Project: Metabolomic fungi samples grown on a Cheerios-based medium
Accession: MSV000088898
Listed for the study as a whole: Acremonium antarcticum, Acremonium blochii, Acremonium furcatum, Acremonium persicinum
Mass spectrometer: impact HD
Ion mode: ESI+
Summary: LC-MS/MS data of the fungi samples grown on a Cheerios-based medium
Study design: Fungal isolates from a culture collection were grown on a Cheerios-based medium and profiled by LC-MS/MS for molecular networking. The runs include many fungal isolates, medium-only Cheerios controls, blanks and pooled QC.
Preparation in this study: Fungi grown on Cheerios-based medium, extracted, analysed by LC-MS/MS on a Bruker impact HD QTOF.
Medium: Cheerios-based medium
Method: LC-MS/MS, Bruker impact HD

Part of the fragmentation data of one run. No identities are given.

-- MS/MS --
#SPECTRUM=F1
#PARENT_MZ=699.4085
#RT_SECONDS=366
Peak m/z	height
699.409	1000
659.286	162
137.056	91
581.241	89
660.292	82
586.320	67
181.084	66
209.077	50
237.108	48
696.393	48
557.271	47
697.417	44
123.041	44
197.077	44

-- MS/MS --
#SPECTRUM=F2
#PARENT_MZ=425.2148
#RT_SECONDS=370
Peak m/z	height
380.388	1000
381.392	239
123.040	102
237.110	84
267.122	71
209.076	59
195.098	57
193.084	55
179.102	49
123.079	48
181.082	47
111.116	45
123.117	44
95.086	42

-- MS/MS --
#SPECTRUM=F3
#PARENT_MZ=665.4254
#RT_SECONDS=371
Peak m/z	height
665.424	1000
552.346	99
523.291	82
123.041	78
663.464	67
209.078	60
181.083	57
410.205	48
524.289	46
193.082	45
123.081	38
179.101	38
195.096	37
381.193	36

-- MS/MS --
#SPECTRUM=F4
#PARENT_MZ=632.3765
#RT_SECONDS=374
Peak m/z	height
329.155	1000
255.119	933
632.383	796
181.081	713
123.039	583
237.109	547
195.101	482
137.053	454
197.079	438
309.167	429
323.148	407
295.151	405
183.062	401
325.162	363

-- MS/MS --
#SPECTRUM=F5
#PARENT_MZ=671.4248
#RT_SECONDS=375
Peak m/z	height
671.425	1000
407.241	388
360.215	383
361.218	100
408.242	90
615.362	39
489.203	33
123.040	23
151.070	22
616.367	19
209.077	16
137.056	14
669.406	14
362.220	14

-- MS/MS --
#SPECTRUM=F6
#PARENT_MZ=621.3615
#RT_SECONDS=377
Peak m/z	height
621.361	1000
521.309	53
519.294	43
565.298	34
619.443	25
540.010	25
209.077	15
522.311	14
123.041	13
477.996	12
121.062	11
520.299	11
197.076	11
558.012	10

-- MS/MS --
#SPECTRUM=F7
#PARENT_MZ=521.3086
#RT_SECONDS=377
Peak m/z	height
521.310	1000
467.260	248
465.246	89
195.063	69
241.071	55
123.079	49
193.083	47
519.391	45
446.396	43
207.099	43
123.039	42
237.107	41
466.252	40
518.376	38

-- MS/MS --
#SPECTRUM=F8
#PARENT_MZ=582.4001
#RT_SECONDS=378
Peak m/z	height
232.132	1000
230.117	844
276.122	781
322.128	517
304.118	448
294.133	328
204.137	268
169.048	228
248.127	227
258.111	171
233.136	163
202.122	154
277.126	144
231.120	112

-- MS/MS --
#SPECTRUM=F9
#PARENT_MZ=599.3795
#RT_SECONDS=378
Peak m/z	height
276.122	1000
232.132	916
322.129	883
230.117	648
548.320	600
304.116	498
294.133	382
546.304	281
331.153	260
169.050	220
378.192	214
277.126	202
258.112	182
248.127	176

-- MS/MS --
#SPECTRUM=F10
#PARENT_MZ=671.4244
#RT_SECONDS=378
Peak m/z	height
671.426	1000
407.240	843
360.215	804
450.267	323
361.218	224
408.243	211
443.204	180
376.194	159
449.262	136
123.040	133
181.083	106
524.341	85
375.192	84
195.098	82

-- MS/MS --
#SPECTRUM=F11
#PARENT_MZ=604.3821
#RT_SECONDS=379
Peak m/z	height
604.382	1000
602.366	511
548.321	86
546.304	56
549.321	22
547.306	17
474.249	11

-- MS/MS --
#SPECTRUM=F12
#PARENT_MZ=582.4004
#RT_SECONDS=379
Peak m/z	height
230.116	1000
276.123	690
302.102	598
232.132	498
179.033	393
322.127	226
304.117	185
258.113	160
260.092	155
231.120	154
202.121	142
204.137	121
274.107	112
303.108	107

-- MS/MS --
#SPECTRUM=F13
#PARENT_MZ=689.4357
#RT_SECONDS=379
Peak m/z	height
689.436	1000
633.373	54
123.040	32
517.324	31
625.151	26
634.376	25
197.076	18
209.076	17
329.157	14
137.056	13
518.320	13
253.105	13
181.082	12
546.308	10

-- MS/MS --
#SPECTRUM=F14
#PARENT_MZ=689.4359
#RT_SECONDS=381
Peak m/z	height
689.436	1000
633.373	48
517.325	39
625.151	38
353.173	36
329.160	33
255.119	27
123.041	27
381.170	26
634.376	24
237.108	21
307.097	21
279.103	19
209.077	19

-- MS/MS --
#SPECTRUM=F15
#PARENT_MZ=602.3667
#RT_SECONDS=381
Peak m/z	height
602.367	1000
353.173	185
548.324	126
546.304	125
209.078	97
181.084	95
251.107	76
123.041	74
137.055	70
279.102	61
223.095	56
237.105	55
295.149	54
279.157	54

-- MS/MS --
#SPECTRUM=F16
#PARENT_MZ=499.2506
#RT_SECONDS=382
Peak m/z	height
123.040	1000
181.081	673
179.069	562
137.056	543
255.121	457
195.098	433
223.093	404
295.149	390
197.077	383
121.062	339
235.133	324
237.112	322
309.167	322
209.079	308

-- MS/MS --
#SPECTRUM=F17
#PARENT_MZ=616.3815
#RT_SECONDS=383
Peak m/z	height
616.382	1000
560.319	73
561.321	32
562.333	21
123.041	10
563.337	9
486.249	9
255.119	8
181.082	7
504.258	7
329.155	7
197.076	7
137.056	6
179.066	6

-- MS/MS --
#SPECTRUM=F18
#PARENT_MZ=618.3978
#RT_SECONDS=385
Peak m/z	height
618.398	1000
616.382	275
562.335	89
560.319	24
563.337	21
123.040	13
488.263	13
561.322	11
181.081	10
105.033	9
267.103	9
295.094	8
540.007	7
506.274	6

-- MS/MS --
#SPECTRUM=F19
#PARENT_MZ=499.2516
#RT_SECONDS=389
Peak m/z	height
181.082	1000
123.040	914
237.108	535
195.099	473
251.124	438
223.093	427
209.077	419
295.149	353
179.106	349
251.089	345
255.121	345
179.066	333
497.270	328
123.080	327

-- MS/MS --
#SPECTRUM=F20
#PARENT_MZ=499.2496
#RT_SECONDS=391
Peak m/z	height
123.039	1000
195.098	983
181.083	732
237.110	654
179.067	471
255.119	466
223.092	430
137.054	421
251.123	374
295.150	354
253.103	352
123.079	344
209.077	343
121.062	327

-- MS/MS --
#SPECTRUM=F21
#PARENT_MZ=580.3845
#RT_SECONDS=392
Peak m/z	height
580.384	1000
404.244	326
302.173	247
362.230	206
123.041	182
181.081	158
478.314	157
330.169	141
376.248	132
524.325	127
228.101	125
323.146	116
123.079	113
348.178	108

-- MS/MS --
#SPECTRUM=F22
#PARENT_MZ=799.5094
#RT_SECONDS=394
Peak m/z	height
799.510	1000
663.407	136
279.155	120
407.238	47
797.490	42
664.410	41
743.447	34
488.300	32
360.216	32
184.072	26
280.158	25
123.041	23
429.203	23
578.356	22

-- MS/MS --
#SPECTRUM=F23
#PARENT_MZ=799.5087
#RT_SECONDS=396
Peak m/z	height
799.509	1000
407.240	512
488.298	400
663.410	126
489.303	118
408.243	100
279.156	87
664.413	58
151.071	42
219.122	30
409.243	24
137.056	21
91.038	19
280.160	19

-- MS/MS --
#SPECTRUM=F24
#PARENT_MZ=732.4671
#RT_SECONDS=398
Peak m/z	height
732.467	1000
730.452	78
676.404	51
677.407	18
602.330	6

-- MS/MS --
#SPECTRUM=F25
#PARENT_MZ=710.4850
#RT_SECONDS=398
Peak m/z	height
376.139	1000
330.133	971
284.128	734
302.138	723
348.144	682
386.195	433
286.143	416
312.123	287
358.128	281
404.208	263
394.150	236
314.138	229
331.136	229
377.142	221

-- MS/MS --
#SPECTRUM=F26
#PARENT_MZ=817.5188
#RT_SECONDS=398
Peak m/z	height
817.520	1000
761.458	32
732.471	22
762.458	18
733.473	14
645.413	9
197.077	7
123.041	7
195.097	6
814.527	6
646.402	6
181.080	5

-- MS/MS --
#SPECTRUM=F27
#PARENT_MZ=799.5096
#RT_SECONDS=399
Peak m/z	height
799.506	1000
578.352	388
577.353	311
123.040	288
407.240	259
652.423	232
503.277	229
732.467	195
504.282	167
429.203	167
488.298	157
430.205	157
651.427	118
327.138	117

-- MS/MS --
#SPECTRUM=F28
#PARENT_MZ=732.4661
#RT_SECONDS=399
Peak m/z	height
732.466	1000
730.451	581
676.402	60
674.387	40
677.405	25
675.391	17

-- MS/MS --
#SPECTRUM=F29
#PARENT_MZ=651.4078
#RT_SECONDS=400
Peak m/z	height
651.408	1000
649.393	387
595.345	56
593.329	31
279.155	31
596.349	19
521.273	14
594.336	11

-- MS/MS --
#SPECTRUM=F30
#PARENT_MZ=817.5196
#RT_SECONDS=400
Peak m/z	height
817.521	1000
761.458	32
123.039	30
814.521	24
815.534	20
137.055	19
253.105	17
237.110	17
645.410	17
195.098	17
197.078	16
341.160	16
223.092	14
443.221	13

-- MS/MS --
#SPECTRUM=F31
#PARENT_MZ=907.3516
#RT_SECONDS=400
Peak m/z	height
907.353	1000
651.406	653
652.413	181
488.297	180
407.244	148
195.098	120
181.084	101
209.077	101
123.039	97
237.107	87
197.076	86
271.121	80
137.056	79
211.091	79

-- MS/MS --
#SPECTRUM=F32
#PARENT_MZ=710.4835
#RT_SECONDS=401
Peak m/z	height
284.127	1000
708.229	719
707.232	699
358.202	635
330.133	613
386.195	557
376.137	524
374.123	478
256.131	437
123.041	415
302.138	382
286.144	313
460.270	280
369.114	268

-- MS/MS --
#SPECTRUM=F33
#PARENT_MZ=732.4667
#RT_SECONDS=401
Peak m/z	height
732.466	1000
730.452	416
676.404	58
674.386	34
137.055	24
123.039	20
677.405	20
329.155	18
209.079	18
237.111	18
602.329	17
279.157	17
181.083	16
255.118	14

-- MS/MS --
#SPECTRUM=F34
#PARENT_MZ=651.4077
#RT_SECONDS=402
Peak m/z	height
649.393	1000
651.408	992
123.040	151
593.328	138
237.108	122
649.455	119
193.083	107
197.078	99
255.121	94
329.156	93
595.344	86
195.098	81
181.081	80
279.156	80

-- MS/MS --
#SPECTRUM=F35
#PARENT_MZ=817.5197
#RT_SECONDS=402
Peak m/z	height
817.521	1000
123.041	184
814.525	128
255.120	107
209.077	99
137.056	98
815.533	94
407.241	92
385.185	81
197.079	80
223.092	80
253.103	77
237.109	75
251.125	74

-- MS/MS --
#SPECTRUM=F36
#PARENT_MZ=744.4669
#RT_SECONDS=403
Peak m/z	height
744.467	1000
688.404	53
690.417	35
689.408	23
691.419	14
197.078	8
632.335	8
255.119	7
137.056	7
209.078	6
253.102	6
385.187	5

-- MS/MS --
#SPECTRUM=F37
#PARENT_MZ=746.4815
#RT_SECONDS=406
Peak m/z	height
746.481	1000
744.467	792
690.414	59
688.402	47
663.404	40
123.040	25
691.428	22
209.075	19
255.120	19
664.414	18
195.099	16
197.077	16

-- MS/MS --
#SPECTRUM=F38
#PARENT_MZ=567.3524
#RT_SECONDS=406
Peak m/z	height
215.069	1000
233.080	895
289.142	855
187.074	526
261.075	475
219.063	470
317.136	356
251.090	346
237.110	332
323.142	332
209.079	318
137.056	308
279.083	296
275.130	290

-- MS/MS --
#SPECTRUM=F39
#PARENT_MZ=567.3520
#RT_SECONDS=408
Peak m/z	height
215.069	1000
289.142	815
317.137	695
187.074	538
123.041	489
233.080	400
209.077	344
323.145	328
290.144	309
237.106	301
261.147	286
137.056	286
181.082	280
309.167	246

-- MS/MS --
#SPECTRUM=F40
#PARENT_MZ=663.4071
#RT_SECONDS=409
Peak m/z	height
663.408	1000
607.345	77
279.155	42
123.041	26
533.271	24
608.346	22
151.072	20
407.243	19
329.152	16
181.082	15
307.150	14
661.441	13
255.119	13
209.076	13

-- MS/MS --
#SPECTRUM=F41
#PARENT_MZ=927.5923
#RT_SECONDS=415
Peak m/z	height
927.592	1000
407.238	224
616.384	180
617.385	59
219.121	48
663.410	45
408.240	44
279.155	40
266.147	39
151.071	30
347.205	22
360.212	21
137.056	16
291.143	15

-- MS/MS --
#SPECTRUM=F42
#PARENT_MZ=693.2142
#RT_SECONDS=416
Peak m/z	height
693.214	1000
691.199	197
625.150	164
690.521	122
689.519	68
624.152	65
626.156	63
690.195	51
691.520	40
691.443	31
209.079	24
627.154	20
137.057	19
623.135	18

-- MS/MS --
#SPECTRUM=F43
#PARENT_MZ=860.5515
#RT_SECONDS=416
Peak m/z	height
860.552	1000
858.536	90
804.488	28
805.490	11

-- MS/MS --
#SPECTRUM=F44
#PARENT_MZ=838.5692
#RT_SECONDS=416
Peak m/z	height
402.154	1000
384.144	592
448.161	503
458.217	423
356.149	394
514.281	391
420.165	362
430.151	264
338.137	252
403.157	237
374.159	228
504.223	221
459.222	176
440.207	172

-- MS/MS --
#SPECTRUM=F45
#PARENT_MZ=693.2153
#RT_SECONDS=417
Peak m/z	height
693.215	1000
691.200	197
625.153	49
690.202	35
624.155	15
626.154	14
663.202	11
329.155	9
690.521	9
691.452	8
255.118	6
385.187	6
209.076	6

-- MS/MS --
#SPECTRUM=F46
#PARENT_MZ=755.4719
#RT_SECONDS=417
Peak m/z	height
755.471	1000
753.453	32
699.406	30
267.123	27
209.077	27
123.041	26
195.099	24
255.119	24
193.084	21
137.055	20
295.149	20
184.072	20
253.103	18
301.069	17

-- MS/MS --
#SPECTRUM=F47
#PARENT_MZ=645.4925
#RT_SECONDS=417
Peak m/z	height
645.494	1000
123.040	215
197.077	162
255.120	130
181.082	111
209.079	106
329.152	94
195.099	89
643.522	88
295.149	83
267.119	75
137.055	71
223.092	63
183.063	63

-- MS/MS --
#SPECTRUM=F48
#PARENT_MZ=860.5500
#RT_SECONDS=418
Peak m/z	height
860.550	1000
858.535	410
804.487	31
805.491	14
802.469	13

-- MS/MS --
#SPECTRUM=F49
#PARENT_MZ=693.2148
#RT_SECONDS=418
Peak m/z	height
693.215	1000
691.200	171
690.201	27
625.152	9
663.201	8

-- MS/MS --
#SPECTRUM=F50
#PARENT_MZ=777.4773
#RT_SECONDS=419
Peak m/z	height
777.477	1000
723.429	129
721.414	59
123.038	31
724.430	29
722.413	29
197.076	25
341.150	20
209.076	19
403.188	19
267.124	18
667.361	18
255.120	17
195.097	16

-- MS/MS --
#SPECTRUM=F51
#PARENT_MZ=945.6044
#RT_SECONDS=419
Peak m/z	height
945.603	1000
942.621	29
197.076	22
407.236	21
137.058	20
943.603	18
267.119	16
123.040	16
121.060	16
943.531	15
223.091	15
501.230	13
253.102	13
209.076	12

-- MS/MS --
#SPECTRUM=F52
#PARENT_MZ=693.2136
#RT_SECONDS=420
Peak m/z	height
693.214	1000
691.198	134
690.200	24
663.202	9
625.147	6

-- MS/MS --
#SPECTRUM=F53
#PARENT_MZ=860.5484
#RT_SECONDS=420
Peak m/z	height
860.549	1000
858.531	143
804.486	27
123.038	16
181.085	14
209.078	11
805.489	11
195.095	10
267.120	9
137.054	9
237.108	9
179.066	8
473.239	8
255.119	8

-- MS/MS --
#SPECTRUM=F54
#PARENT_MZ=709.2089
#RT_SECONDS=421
Peak m/z	height
709.209	1000
369.113	587
707.227	436
368.116	160
370.118	131
691.198	130
706.228	82
367.097	74
341.100	60
692.200	54
647.204	43
123.041	41
639.170	40
339.101	33

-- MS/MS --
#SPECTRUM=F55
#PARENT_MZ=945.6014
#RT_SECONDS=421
Peak m/z	height
945.601	1000
123.041	81
942.619	47
223.093	35
237.109	34
209.075	32
323.146	31
943.466	31
197.072	30
251.125	28
267.121	26
253.102	25
295.149	24
255.119	22

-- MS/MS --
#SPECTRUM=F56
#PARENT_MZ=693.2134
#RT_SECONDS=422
Peak m/z	height
693.214	1000
691.197	96
690.199	19
663.203	7

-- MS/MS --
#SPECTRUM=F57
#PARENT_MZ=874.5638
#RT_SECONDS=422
Peak m/z	height
874.563	1000
872.549	919
816.492	30
818.499	18

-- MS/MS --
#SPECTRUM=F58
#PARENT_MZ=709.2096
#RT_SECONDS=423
Peak m/z	height
709.210	1000
707.229	781
369.114	623
368.115	159
706.230	155
691.198	112
370.117	107
341.102	87
639.170	70
367.099	70
647.207	63
692.205	62
123.041	55
195.098	51

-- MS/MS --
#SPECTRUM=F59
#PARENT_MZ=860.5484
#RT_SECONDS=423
Peak m/z	height
860.550	1000
858.537	319
255.120	159
123.041	130
137.055	130
197.078	124
209.077	119
858.597	118
329.155	108
341.154	101
237.109	96
223.091	96
443.225	95
425.208	93

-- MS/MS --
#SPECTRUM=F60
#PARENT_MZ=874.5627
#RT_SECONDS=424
Peak m/z	height
874.563	1000
872.549	966
816.485	35
818.502	27

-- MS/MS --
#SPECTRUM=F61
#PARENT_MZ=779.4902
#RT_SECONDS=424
Peak m/z	height
779.491	1000
777.474	86
723.432	41
123.041	17
724.429	16
255.120	16
137.057	15
181.082	14
197.077	13
322.163	12
209.077	12
252.159	12
329.153	11
193.083	10

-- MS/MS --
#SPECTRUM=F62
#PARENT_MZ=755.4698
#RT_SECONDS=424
Peak m/z	height
755.469	1000
699.404	34
257.078	25
753.451	23
184.072	21
331.155	17
700.405	17
123.040	17
181.083	17
209.077	15
405.231	14
195.096	14
303.160	13
137.055	13

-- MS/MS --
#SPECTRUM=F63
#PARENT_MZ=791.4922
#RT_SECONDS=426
Peak m/z	height
791.492	1000
735.429	46
736.432	17
661.357	6

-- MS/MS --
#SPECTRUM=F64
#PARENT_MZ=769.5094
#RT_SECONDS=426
Peak m/z	height
333.096	1000
389.159	745
445.221	672
315.085	661
379.102	633
351.107	609
287.091	369
371.148	335
435.164	248
334.100	243
343.153	239
269.080	235
305.099	234
446.225	213

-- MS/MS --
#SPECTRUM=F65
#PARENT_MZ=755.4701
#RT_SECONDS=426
Peak m/z	height
755.471	1000
699.409	35
184.071	31
753.455	31
123.040	26
197.079	18
209.077	15
195.098	14
137.055	13
253.107	12
700.412	11
181.080	11
355.177	11
267.122	10

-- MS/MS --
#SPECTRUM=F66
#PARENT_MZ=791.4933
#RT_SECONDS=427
Peak m/z	height
791.493	1000
735.430	52
736.434	20
661.356	6
679.367	5

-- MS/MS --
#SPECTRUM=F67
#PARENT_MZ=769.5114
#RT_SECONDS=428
Peak m/z	height
333.098	1000
315.086	781
389.160	654
445.221	630
269.080	505
371.148	505
351.106	493
343.153	419
379.102	412
287.091	354
417.227	258
519.296	237
767.471	222
361.089	221

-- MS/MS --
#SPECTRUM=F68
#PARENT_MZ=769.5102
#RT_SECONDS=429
Peak m/z	height
269.080	1000
417.227	568
343.153	555
445.223	308
315.159	307
519.295	285
371.149	280
241.086	271
491.301	238
270.084	195
287.090	181
389.231	149
418.228	148
315.086	135

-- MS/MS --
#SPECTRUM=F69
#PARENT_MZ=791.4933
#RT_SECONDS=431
Peak m/z	height
791.493	1000
735.428	55
736.431	24
123.040	21
197.078	12
661.360	11
255.122	11
181.082	10
137.057	8
195.098	7
415.194	7
329.153	7
789.556	7
223.093	7

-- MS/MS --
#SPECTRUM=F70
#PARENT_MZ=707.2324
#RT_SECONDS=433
Peak m/z	height
707.232	1000
705.217	119
677.187	20
692.210	20
704.216	18
369.117	15
691.204	9
693.213	7
678.185	6
181.082	5

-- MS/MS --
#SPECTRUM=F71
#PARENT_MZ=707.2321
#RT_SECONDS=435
Peak m/z	height
707.232	1000
705.216	125
704.217	21
677.183	20
692.210	17
678.198	10
369.114	9
676.184	7
693.214	7
691.211	6
123.041	5

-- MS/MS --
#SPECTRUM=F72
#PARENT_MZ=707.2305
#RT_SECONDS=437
Peak m/z	height
707.230	1000
705.214	155
369.112	28
677.183	26
692.212	25
704.215	18
195.099	13
197.077	13
329.155	12
123.039	12
691.204	11
137.056	11
678.199	10
255.119	10

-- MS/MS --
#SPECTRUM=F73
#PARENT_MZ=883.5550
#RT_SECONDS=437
Peak m/z	height
883.555	1000
881.538	79
123.040	38
197.078	23
881.633	22
827.485	20
237.111	19
181.081	18
209.074	18
255.117	16
828.498	16
253.106	14
235.126	13
309.128	13

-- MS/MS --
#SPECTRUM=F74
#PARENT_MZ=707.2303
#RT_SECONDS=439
Peak m/z	height
707.229	1000
705.215	181
369.116	51
704.218	43
123.041	34
137.056	31
677.187	29
255.120	27
195.101	26
197.078	21
251.125	21
209.077	20
253.104	20
181.080	19

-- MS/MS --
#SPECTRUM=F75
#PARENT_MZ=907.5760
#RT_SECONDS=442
Peak m/z	height
907.575	1000
905.562	205
851.514	28
197.077	18
123.040	16
905.462	10
852.514	9
267.119	9
211.093	8
255.117	8
311.151	7
269.136	7
237.109	7
181.083	7

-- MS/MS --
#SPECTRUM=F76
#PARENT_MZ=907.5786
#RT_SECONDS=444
Peak m/z	height
907.578	1000
905.565	44
851.512	23
137.055	13
181.083	10
852.518	9
197.079	9
123.040	9
905.427	7
311.146	6
209.074	6
471.217	6
239.089	6
237.109	6

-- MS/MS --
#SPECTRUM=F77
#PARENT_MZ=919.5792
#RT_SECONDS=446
Peak m/z	height
919.579	1000
863.515	23
864.520	10

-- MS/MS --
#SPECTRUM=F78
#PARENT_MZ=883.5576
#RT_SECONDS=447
Peak m/z	height
883.557	1000
827.488	21
137.055	20
255.121	19
181.083	18
881.543	16
828.498	15
123.040	13
237.109	10
195.098	10
269.138	10
197.077	10
443.229	9
209.078	9

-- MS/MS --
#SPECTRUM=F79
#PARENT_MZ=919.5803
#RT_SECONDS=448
Peak m/z	height
919.580	1000
863.514	22
864.521	11

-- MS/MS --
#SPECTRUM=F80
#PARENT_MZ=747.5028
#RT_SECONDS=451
Peak m/z	height
747.503	1000
745.486	117
691.442	45
255.121	37
387.200	31
123.041	29
137.055	27
385.183	27
181.083	22
329.155	22
295.153	21
209.075	21
197.079	20
221.117	16

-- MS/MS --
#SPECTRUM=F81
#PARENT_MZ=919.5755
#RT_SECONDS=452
Peak m/z	height
919.575	1000
863.509	26
123.041	12
864.520	10
223.092	7
311.146	7
209.079	7
789.428	7
195.100	7
181.080	6
253.105	6

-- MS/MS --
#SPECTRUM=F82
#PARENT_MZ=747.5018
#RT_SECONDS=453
Peak m/z	height
747.502	1000
745.485	78
123.041	36
691.439	32
137.057	32
255.119	25
195.097	19
181.082	18
209.077	17
329.153	17
369.190	17
253.140	17
385.182	16
387.198	16

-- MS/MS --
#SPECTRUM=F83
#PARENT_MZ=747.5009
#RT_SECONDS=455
Peak m/z	height
747.501	1000
745.488	93
123.040	59
255.119	58
385.182	49
137.055	37
329.158	36
693.456	32
197.076	31
369.188	29
181.081	26
209.078	25
691.441	24
253.103	23

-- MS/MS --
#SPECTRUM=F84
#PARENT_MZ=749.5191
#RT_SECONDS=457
Peak m/z	height
749.518	1000
747.503	184
255.120	35
693.454	35
209.074	25
123.040	20
195.099	19
443.229	18
137.056	17
164.078	17
385.182	17
223.091	17
181.081	16
253.104	16

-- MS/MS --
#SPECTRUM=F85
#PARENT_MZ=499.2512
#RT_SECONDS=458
Peak m/z	height
181.083	1000
123.040	796
255.120	690
209.079	538
237.108	402
223.094	361
137.057	347
193.081	338
197.077	326
251.123	296
195.099	293
369.188	275
179.103	262
235.128	254

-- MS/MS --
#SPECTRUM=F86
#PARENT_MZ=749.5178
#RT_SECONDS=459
Peak m/z	height
749.518	1000
747.502	107
123.041	50
693.453	39
197.077	26
255.119	26
195.097	24
329.156	23
137.057	22
193.082	20
237.108	20
341.157	19
369.188	18
385.185	18

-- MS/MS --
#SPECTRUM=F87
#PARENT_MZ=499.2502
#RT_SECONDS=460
Peak m/z	height
123.040	1000
181.082	574
237.110	546
137.056	393
295.155	337
251.126	326
195.098	309
253.102	297
209.078	280
197.078	280
179.101	275
255.122	274
497.266	239
223.094	228

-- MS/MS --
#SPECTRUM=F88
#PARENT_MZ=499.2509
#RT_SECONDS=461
Peak m/z	height
123.040	1000
181.082	648
195.099	433
237.109	381
255.119	346
137.055	342
197.077	257
179.103	254
253.106	240
183.060	215
209.077	212
221.113	212
309.165	211
207.096	203

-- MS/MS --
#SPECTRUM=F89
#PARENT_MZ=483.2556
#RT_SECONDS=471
Peak m/z	height
123.041	1000
237.109	833
209.080	626
483.258	548
195.096	507
181.083	459
179.067	435
121.060	433
197.079	401
255.118	400
193.082	358
137.057	345
235.128	339
177.088	338

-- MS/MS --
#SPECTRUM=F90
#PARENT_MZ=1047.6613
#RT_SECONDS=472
Peak m/z	height
1047.659	1000
123.041	21
557.293	17
255.116	16
197.077	15
253.104	15
137.059	15
211.092	15
369.193	14
209.074	13
1045.576	13
281.136	13
251.122	12
265.103	12

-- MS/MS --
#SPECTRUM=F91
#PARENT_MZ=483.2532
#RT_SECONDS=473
Peak m/z	height
123.040	1000
237.109	914
181.083	833
195.099	705
209.077	589
295.148	584
221.115	569
483.260	540
293.134	533
137.055	499
235.128	485
255.116	456
223.093	418
481.239	417
